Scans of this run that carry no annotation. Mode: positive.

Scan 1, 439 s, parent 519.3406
mz,intensity (%)
519.339,100
517.375,25
516.334,15
516.837,11
133.087,9
177.115,5
89.061,4
517.831,3

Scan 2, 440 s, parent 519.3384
mz,intensity (%)
519.338,100
517.375,75
516.329,9
89.063,8
516.828,7
133.089,7
177.111,3
375.201,3
517.266,3

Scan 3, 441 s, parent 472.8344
mz,intensity (%)
133.088,100
337.109,76
177.118,67
471.319,62
117.091,59
333.193,50
303.121,47

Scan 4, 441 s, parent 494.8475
mz,intensity (%)
133.086,100
89.061,83
188.103,38
102.071,34
83.087,32
177.109,31
267.063,31
277.095,29
104.107,28

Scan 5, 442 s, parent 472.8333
mz,intensity (%)
89.062,100
133.086,52
337.113,30
450.289,25
144.078,24

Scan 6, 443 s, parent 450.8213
mz,intensity (%)
215.027,100
407.057,70
197.014,67
89.062,60
149.058,46
385.320,45
251.078,43
428.280,40

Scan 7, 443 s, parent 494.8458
mz,intensity (%)
89.061,100
133.089,66
177.113,63
337.113,31

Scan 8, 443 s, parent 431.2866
mz,intensity (%)
429.323,100
431.283,23
428.278,15
428.779,9
149.061,7
89.060,6
133.088,5
215.024,3
407.061,3
285.068,3
197.012,3
389.052,3
277.107,3
251.078,3

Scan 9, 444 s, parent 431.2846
mz,intensity (%)
429.323,100
431.283,23
428.780,19
428.276,17
429.276,15
105.034,6
215.025,6
407.062,6
177.113,6
133.089,5
89.061,4
197.013,4
233.072,4
355.217,4
277.098,4
409.069,3

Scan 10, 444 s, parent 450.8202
mz,intensity (%)
149.061,100
133.087,85
215.026,75
197.016,73
409.058,71
177.115,49
407.065,49
318.211,48
251.080,47
105.036,46

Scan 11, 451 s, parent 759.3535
mz,intensity (%)
445.237,100
446.241,23
184.074,16
389.174,5
447.241,3
390.179,2

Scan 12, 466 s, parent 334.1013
mz,intensity (%)
149.061,100
105.034,33
150.063,10
215.023,4

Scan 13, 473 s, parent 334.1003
mz,intensity (%)
149.060,100
105.035,37
215.024,6
150.064,6
151.069,5
197.012,5
149.015,4

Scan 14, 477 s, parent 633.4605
mz,intensity (%)
633.460,100
337.110,4

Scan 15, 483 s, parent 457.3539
mz,intensity (%)
457.354,100
455.355,15
421.350,5
439.352,2
337.107,2

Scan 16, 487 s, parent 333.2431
mz,intensity (%)
149.061,100
105.036,27
150.065,12
197.008,5
218.870,4

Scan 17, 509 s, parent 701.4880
mz,intensity (%)
701.486,100
365.139,15
184.074,15
117.093,10
337.110,9
407.055,5

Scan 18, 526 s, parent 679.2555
mz,intensity (%)
365.137,100
337.106,45
366.142,21
338.112,9
367.145,5

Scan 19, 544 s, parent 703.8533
mz,intensity (%)
365.138,100
184.074,31
117.091,25
175.134,25
700.484,21
366.143,13
108.085,11
115.074,10
233.173,9
699.982,9
99.082,8
337.109,7
478.331,6
157.123,5
701.521,5
701.990,5

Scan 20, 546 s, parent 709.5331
mz,intensity (%)
365.138,100
366.141,23
117.091,19
108.087,19
175.131,16
166.130,15
157.125,12
679.462,10
337.105,10
184.073,10
447.294,9
137.107,8
367.141,8
233.177,8
115.076,7
563.379,7
87.044,6
505.328,6

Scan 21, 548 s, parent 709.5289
mz,intensity (%)
365.139,100
117.092,23
175.134,20
366.141,19
108.087,17
137.107,15
233.175,13
186.126,12
505.337,10
184.075,10
337.106,8
447.292,7
115.077,7
157.124,6
166.129,6
87.045,5
99.078,5
679.467,5

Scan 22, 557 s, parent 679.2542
mz,intensity (%)
365.138,100
337.105,39
366.140,22
338.107,8
367.145,4
264.270,2
282.282,2

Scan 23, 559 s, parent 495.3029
mz,intensity (%)
495.303,100
354.808,4

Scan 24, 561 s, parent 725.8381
mz,intensity (%)
725.838,100
467.312,9
496.332,9
679.466,8
438.290,5
389.254,5
380.250,5
409.270,5
186.124,5
184.073,5
447.295,5
505.340,5
621.414,5
117.092,4
175.135,4
563.375,4
337.105,3
525.354,3

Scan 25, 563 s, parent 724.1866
mz,intensity (%)
438.291,100
679.469,89
447.295,88
175.134,85
117.092,77
409.270,72
621.423,72
505.336,66
467.314,59
496.328,56
389.245,56
496.835,51
337.105,49
563.380,49
467.817,47
186.126,47
380.247,46
157.122,45

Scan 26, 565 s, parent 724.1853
mz,intensity (%)
438.293,100
467.313,94
447.294,77
117.091,74
389.255,67
409.267,67
184.076,66
496.333,66
186.123,64
496.835,54
679.462,54
505.338,53
215.147,50
563.383,50
175.134,48
157.124,46
525.346,43
621.432,42

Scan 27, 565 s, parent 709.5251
mz,intensity (%)
365.137,100
108.086,33
117.092,32
366.141,28
175.134,28
157.123,22
99.081,20
87.045,20
233.175,18
137.110,17
115.074,14
166.128,13
389.254,12
184.074,12
563.381,12
505.339,12
447.293,11
81.032,11

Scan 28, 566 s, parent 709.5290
mz,intensity (%)
365.138,100
117.092,31
108.088,28
366.142,19
175.136,15
137.108,13
115.076,13
99.081,12
157.120,12
679.459,11
87.046,11
447.290,11
195.146,10
233.177,10
621.417,10
166.129,9
505.332,8
337.102,8

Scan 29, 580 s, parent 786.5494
mz,intensity (%)
184.073,100
786.543,67
185.076,5
337.110,5
233.177,5
505.336,4
175.133,4
784.582,4
125.002,3
186.124,3
117.090,3
563.366,3
447.296,3

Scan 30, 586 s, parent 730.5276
mz,intensity (%)
184.073,100
117.092,20
175.134,11
108.088,11
115.076,6
157.122,6
166.130,5
679.465,5
680.474,5
157.104,5
137.105,5
505.341,5
726.838,5
394.247,5
233.172,5
337.106,5
389.249,5
621.425,4

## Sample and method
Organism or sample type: Homo sapiens
Instrument: maXis
Preparation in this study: Samples extracted with ethanol; C18 reversed-phase UPLC on a Bruker maXis Impact QTOF, positive polarity LC-MS/MS.
This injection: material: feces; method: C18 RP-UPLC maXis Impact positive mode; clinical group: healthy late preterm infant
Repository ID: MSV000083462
